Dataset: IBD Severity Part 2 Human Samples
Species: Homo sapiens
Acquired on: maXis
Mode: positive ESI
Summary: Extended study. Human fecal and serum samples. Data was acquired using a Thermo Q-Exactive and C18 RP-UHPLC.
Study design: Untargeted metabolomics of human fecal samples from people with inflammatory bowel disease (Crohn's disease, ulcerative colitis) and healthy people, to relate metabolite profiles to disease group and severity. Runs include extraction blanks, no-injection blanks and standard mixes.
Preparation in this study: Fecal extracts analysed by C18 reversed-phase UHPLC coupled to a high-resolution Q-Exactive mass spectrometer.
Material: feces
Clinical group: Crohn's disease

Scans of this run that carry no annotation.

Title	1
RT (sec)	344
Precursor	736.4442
M/Z,I(rel)
73.068,8
80.055,9
87.045,10
89.059,29
102.067,24
117.091,27
124.081,34
133.086,97
134.089,13
144.078,22
146.095,27
155.100,29
168.106,13
175.094,9
177.112,100
188.105,29
190.120,22
191.768,9
199.125,12
206.774,9
210.120,27
221.137,41
232.129,15
235.792,15
254.139,14
265.164,19
305.164,13
644.012,8

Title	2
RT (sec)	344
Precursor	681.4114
M/Z,I(rel)
80.053,4
87.044,17
89.060,65
102.068,21
117.093,13
124.080,39
133.086,100
134.088,9
144.077,23
146.096,34
155.100,8
157.084,6
166.091,25
168.108,13
175.091,4
177.111,66
178.114,7
188.103,18
193.111,5
199.127,10
210.116,8
221.139,18
232.129,12
243.152,5
249.132,6
254.141,6
265.159,6
437.227,5

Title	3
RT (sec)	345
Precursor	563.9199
M/Z,I(rel)
73.028,17
80.054,21
87.044,23
89.060,84
102.068,51
124.081,45
133.087,100
134.089,8
144.077,54
146.094,24
155.100,21
166.091,14
168.106,10
177.114,46
188.103,24
190.121,7
193.113,10
210.117,16
221.116,14
221.138,26
232.130,16
254.140,7
279.823,9
306.156,8
435.219,9
437.239,12
481.258,8
561.975,8

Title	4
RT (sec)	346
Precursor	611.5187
M/Z,I(rel)
73.066,9
80.056,17
87.045,13
89.060,55
102.068,59
117.090,7
124.080,38
131.070,6
133.086,100
144.077,32
146.094,20
155.098,30
166.091,35
168.107,21
175.095,6
177.113,64
188.102,33
199.125,10
210.116,15
221.117,7
221.140,15
232.127,15
254.144,21
276.157,9
285.242,8
331.177,7
437.236,10
481.260,7

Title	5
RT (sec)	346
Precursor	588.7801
M/Z,I(rel)
73.028,8
80.054,10
87.045,16
89.060,56
102.069,28
124.081,43
133.087,100
144.077,34
146.093,26
155.100,21
166.089,19
168.107,11
175.087,9
177.112,52
188.102,19
191.768,11
199.122,8
206.777,7
210.119,11
219.111,5
221.134,13
232.130,13
235.794,7
254.140,11
279.821,7
393.213,6
407.215,5
437.243,7

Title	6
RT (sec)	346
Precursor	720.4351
M/Z,I(rel)
73.028,12
80.055,20
87.044,18
89.060,43
102.068,50
117.092,10
124.080,29
133.086,100
144.077,28
146.093,21
155.100,7
157.085,8
166.092,27
168.107,11
174.070,11
175.090,10
177.113,57
188.105,24
190.119,9
193.114,9
199.127,11
210.117,15
221.120,13
232.131,12
254.141,13
265.165,9
437.196,8
560.311,8

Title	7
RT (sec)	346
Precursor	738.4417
M/Z,I(rel)
73.028,10
80.053,9
87.043,7
89.059,58
102.069,34
124.081,28
131.072,8
133.085,100
144.077,20
146.093,49
155.099,15
157.086,9
166.088,13
168.106,20
175.098,8
177.112,64
188.102,12
190.121,20
210.120,13
221.138,16
232.129,13
243.150,10
265.164,15
280.149,9
283.177,7
309.172,7
397.239,8
644.007,9

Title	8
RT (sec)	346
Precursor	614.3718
M/Z,I(rel)
73.028,6
80.055,11
89.060,42
102.068,36
117.091,7
124.080,26
133.086,100
134.088,9
144.077,22
146.095,15
155.099,19
159.102,5
166.091,29
168.107,9
177.112,61
188.104,21
191.768,7
199.125,5
206.777,5
210.116,22
219.124,5
221.138,14
232.132,7
235.797,5
254.141,10
265.145,6
285.240,6
349.183,8

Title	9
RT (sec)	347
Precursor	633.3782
M/Z,I(rel)
73.029,12
80.056,17
87.044,11
89.060,74
102.069,44
117.088,7
124.081,59
133.087,100
144.078,37
146.093,35
155.099,28
159.102,8
166.091,25
168.107,10
175.093,14
177.114,90
188.104,23
199.121,8
210.117,13
211.110,9
221.139,26
232.128,28
235.793,8
254.146,8
265.162,15
305.160,9
419.224,9
437.190,11

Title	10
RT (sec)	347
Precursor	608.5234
M/Z,I(rel)
73.028,12
80.054,10
87.043,11
89.059,39
102.068,34
117.090,8
124.081,36
131.068,9
133.085,100
144.077,18
146.093,36
155.099,19
166.090,25
168.107,15
175.096,16
177.112,68
188.102,42
199.131,8
210.117,13
212.132,9
221.122,11
221.140,19
232.132,13
254.145,14
265.165,12
283.180,8
437.196,12
437.233,8

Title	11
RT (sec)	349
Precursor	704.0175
M/Z,I(rel)
73.028,8
87.044,19
89.060,54
102.068,32
117.096,11
124.081,43
131.070,10
133.086,100
134.087,6
135.089,7
144.077,30
146.094,21
155.102,17
161.118,6
166.090,32
168.106,9
175.093,11
177.112,65
188.104,16
221.142,22
232.125,9
245.137,9
254.142,15
265.169,9
314.673,7
437.193,18
644.008,26
645.024,6

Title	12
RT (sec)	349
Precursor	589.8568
M/Z,I(rel)
73.027,12
80.055,22
87.045,17
89.060,84
102.067,35
117.088,12
124.080,83
131.071,11
133.085,100
144.078,41
146.095,25
155.100,19
166.091,31
175.095,23
177.112,59
188.105,23
206.778,10
210.116,11
221.137,16
232.127,9
236.123,9
254.144,14
265.162,9
279.822,9
309.191,11
375.198,8
437.189,14
437.231,11
